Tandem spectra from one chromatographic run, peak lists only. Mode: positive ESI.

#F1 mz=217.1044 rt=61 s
55.0541 (0.38)  55.9344 (0.45)  84.9379 (0.38)  84.9596 (0.16)  98.9197 (0.05)  111.8673 (0.20)  112.8982 (0.87)  128.8689 (0.38)  142.9121 (0.06)  144.9147 (1.00)  144.9382 (0.65)  146.8611 (0.28)  156.8890 (0.16)  172.8604 (0.48)  172.9317 (0.26)  173.8605 (0.35)  181.9177 (0.19)  198.0539 (0.37)  217.1049 (0.25)

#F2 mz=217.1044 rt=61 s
55.9346 (0.30)  72.9378 (0.16)  77.0362 (0.96)  95.0261 (0.35)  112.9135 (0.14)  118.0415 (0.81)  127.8606 (0.64)  132.0669 (0.98)  132.1270 (0.02)  160.0885 (0.69)  176.0493 (0.48)  176.0703 (1.00)  176.1176 (0.05)  181.9189 (0.23)

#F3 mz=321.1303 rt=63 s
154.9095 (0.35)  177.0488 (0.13)  191.9521 (0.15)  191.9686 (0.03)  236.9326 (0.17)  278.8300 (0.18)  284.8764 (0.58)  321.1327 (1.00)

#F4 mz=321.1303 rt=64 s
64.9770 (0.28)  202.0816 (0.18)  219.0955 (0.17)  222.9137 (0.21)  274.1327 (0.13)  274.7936 (0.37)  275.9256 (0.49)  282.0902 (0.14)  306.2040 (0.12)  321.1336 (1.00)

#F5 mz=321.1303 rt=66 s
90.0333 (0.50)  97.0632 (1.00)  128.8726 (0.40)  160.9151 (0.30)  170.9634 (0.42)  171.1141 (0.43)  182.8708 (0.05)  192.8821 (0.42)  264.8727 (0.45)  278.8476 (0.44)  296.8448 (0.22)

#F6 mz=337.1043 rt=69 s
57.0342 (0.63)  70.0654 (1.00)  103.0406 (0.60)  147.9962 (0.24)  178.1181 (0.45)  224.8993 (0.27)  235.1450 (0.81)  251.8282 (0.46)  266.9259 (0.62)  267.1193 (1.00)  295.7643 (0.18)  318.8083 (0.66)  328.1644 (0.68)

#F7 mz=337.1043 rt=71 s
89.0593 (1.00)  89.1017 (0.02)  120.0054 (0.15)  179.0526 (0.64)  188.9057 (0.23)  204.8324 (0.35)  233.1194 (0.52)  251.0443 (0.26)  276.8272 (0.29)  337.1082 (0.91)

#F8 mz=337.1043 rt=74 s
187.8842 (0.72)  194.8730 (0.15)  213.0697 (0.19)  213.0880 (0.05)  224.9377 (1.00)  242.9337 (0.58)  259.7866 (0.24)  264.8394 (0.41)  305.0957 (0.16)

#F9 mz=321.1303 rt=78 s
98.0303 (0.12)  188.9183 (0.03)  208.1705 (0.23)  210.8403 (0.14)  213.8349 (0.20)  215.1868 (0.17)  225.0034 (0.06)  248.8636 (0.07)  256.8480 (0.10)  260.7908 (0.04)  277.8210 (0.10)  306.8670 (0.08)  307.1328 (0.16)  321.1285 (1.00)

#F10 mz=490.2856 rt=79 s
89.0591 (1.00)  134.0891 (0.52)  330.1193 (0.11)  358.9117 (0.31)  385.7247 (0.06)  400.1520 (0.22)  414.7419 (0.05)

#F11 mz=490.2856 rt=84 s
87.0439 (0.03)  90.0629 (0.70)  103.0392 (1.00)  206.0297 (0.45)  248.8753 (0.20)  258.0710 (0.21)  327.2287 (0.37)  372.8257 (0.56)  374.0396 (0.11)

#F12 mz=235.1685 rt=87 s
55.9343 (0.34)  56.8952 (0.05)  56.9432 (1.00)  57.0704 (0.93)  61.0108 (0.28)  71.9295 (0.93)  88.9507 (0.49)  117.8630 (0.09)  134.9110 (0.57)  138.8985 (0.20)

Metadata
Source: Tolypocladium inflatum
Mass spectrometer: 6545 Q-TOF LC/MS
Preparation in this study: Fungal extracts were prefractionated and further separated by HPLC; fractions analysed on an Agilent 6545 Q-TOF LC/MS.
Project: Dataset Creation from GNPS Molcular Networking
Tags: fungi, peptaibols, peptaibiotics, tolypocladamide
Repository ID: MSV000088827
